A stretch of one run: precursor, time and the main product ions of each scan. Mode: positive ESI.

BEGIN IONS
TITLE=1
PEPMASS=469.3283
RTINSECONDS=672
141.0622 36
145.1021 39
172.1205 41
215.2576 37
220.2384 34
242.2874 33
243.2918 65
329.1730 70
351.8815 36
361.0234 42
364.7464 36
400.9882 33
405.9933 36
442.7362 34
466.3781 40
466.5344 528
466.9393 44
467.3021 35
467.3682 40
467.4010 60
467.5391 453
469.3285 999
END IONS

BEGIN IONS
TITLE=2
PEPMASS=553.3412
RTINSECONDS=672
92.0552 64
156.0761 89
162.9505 91
176.1440 79
216.9252 71
242.1972 94
254.2783 71
270.2730 79
271.1385 96
291.0959 77
328.2312 79
411.3202 71
420.7747 71
441.2109 86
442.2142 86
497.2765 999
498.2827 272
499.2707 67
543.3914 74
550.6301 150
550.7136 69
551.6337 182
END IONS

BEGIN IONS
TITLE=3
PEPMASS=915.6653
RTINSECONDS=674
185.1201 89
216.8343 95
226.9550 273
243.9492 114
329.1778 97
330.1884 93
340.0434 112
356.1541 89
412.8352 89
418.3490 91
423.2072 105
466.5379 275
467.1686 91
469.3287 999
470.3324 757
471.3277 155
472.8641 91
671.8383 93
754.5535 101
780.5393 91
851.5626 93
913.5776 120
END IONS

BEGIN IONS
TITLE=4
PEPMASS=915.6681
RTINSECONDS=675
81.9891 108
158.9633 63
158.9913 77
160.1176 71
226.9516 107
256.1798 66
314.7043 77
351.9227 64
391.7916 64
396.6600 76
430.9149 68
466.5324 124
467.3130 83
469.3270 999
470.3299 458
494.5604 147
646.8700 67
911.5096 66
911.5528 78
911.6112 76
912.5844 110
915.6726 87
END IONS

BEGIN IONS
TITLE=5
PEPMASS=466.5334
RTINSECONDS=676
107.9654 47
129.8941 46
159.0463 56
185.1362 50
189.0071 45
199.1738 46
242.2846 74
243.2917 83
256.9286 47
267.9776 46
270.3140 44
309.8190 54
329.2125 48
332.2600 49
360.3239 49
414.8958 44
422.4785 53
427.2206 55
456.8375 45
464.2950 55
464.7497 45
466.5336 999
END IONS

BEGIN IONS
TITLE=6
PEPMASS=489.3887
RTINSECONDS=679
105.0733 83
106.0651 76
160.1225 85
166.0827 93
178.1704 78
216.9222 58
217.1216 95
226.9570 71
277.2176 75
283.1306 68
286.8432 76
350.2258 61
414.2558 86
451.3118 65
451.3499 70
478.4897 65
486.1957 86
487.3722 53
489.3926 999
END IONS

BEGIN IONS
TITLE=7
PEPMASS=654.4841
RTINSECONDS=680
109.0997 88
174.0864 167
175.0970 86
219.1012 89
226.9507 290
240.1358 84
243.9413 121
265.1736 89
322.2131 141
323.2242 113
336.2255 177
352.2215 121
366.2389 436
367.2425 219
416.2256 401
417.2249 130
418.2301 86
447.9141 116
590.4274 118
651.4148 99
652.4689 460
654.4836 999
END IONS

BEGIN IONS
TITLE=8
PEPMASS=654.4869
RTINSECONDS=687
146.0630 58
174.0893 168
188.1005 186
226.9516 92
268.1680 89
301.1755 71
322.2154 111
336.2337 183
337.2260 74
352.2234 64
353.2372 68
366.2400 733
367.2432 232
368.2473 68
416.2249 414
417.2267 71
418.2206 103
447.9094 70
500.3234 58
651.4413 84
652.4709 234
654.4897 999
END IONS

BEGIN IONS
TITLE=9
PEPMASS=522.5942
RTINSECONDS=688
134.9998 44
172.1183 37
183.0117 40
198.1085 37
201.1256 42
226.9447 54
270.2704 37
271.3199 38
275.7423 42
277.1453 37
372.1739 39
388.8599 41
417.4142 39
449.2351 38
481.3204 37
483.3455 62
520.3264 43
520.3615 37
520.4263 43
520.5143 39
520.5720 41
522.5992 999
END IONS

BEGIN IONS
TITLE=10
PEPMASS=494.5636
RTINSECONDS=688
135.1166 46
151.1236 43
158.9602 46
226.9531 62
242.2752 37
243.2831 36
243.9455 72
263.7144 53
272.3290 44
294.9395 38
341.4071 37
362.9213 43
416.1588 55
425.3276 41
457.3262 32
491.3184 36
492.3364 32
492.5563 40
494.5658 999
END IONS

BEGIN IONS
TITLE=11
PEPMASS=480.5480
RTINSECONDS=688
174.0638 70
190.1284 52
226.2695 51
228.2616 63
242.2845 61
243.2862 78
270.3096 64
276.1754 56
314.7967 66
347.1717 53
358.4422 57
368.7722 48
381.2437 67
390.4816 51
445.2744 55
477.3182 101
477.4654 51
480.5485 999
END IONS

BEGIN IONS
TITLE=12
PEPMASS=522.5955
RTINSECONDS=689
137.1261 41
177.0857 33
184.8862 74
252.8756 74
270.3146 57
298.3400 47
312.1605 35
317.1808 35
351.2400 33
353.3581 44
356.0193 37
371.2180 41
389.8364 34
423.2527 34
481.2761 35
483.3409 47
492.5140 33
519.3807 62
520.3109 46
520.5372 40
520.5782 70
522.5958 999
END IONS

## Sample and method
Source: Cyanobacteria
Mass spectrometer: maXis
Method: maXis instrument
Study: Cyanobacterial collection Plate31
MassIVE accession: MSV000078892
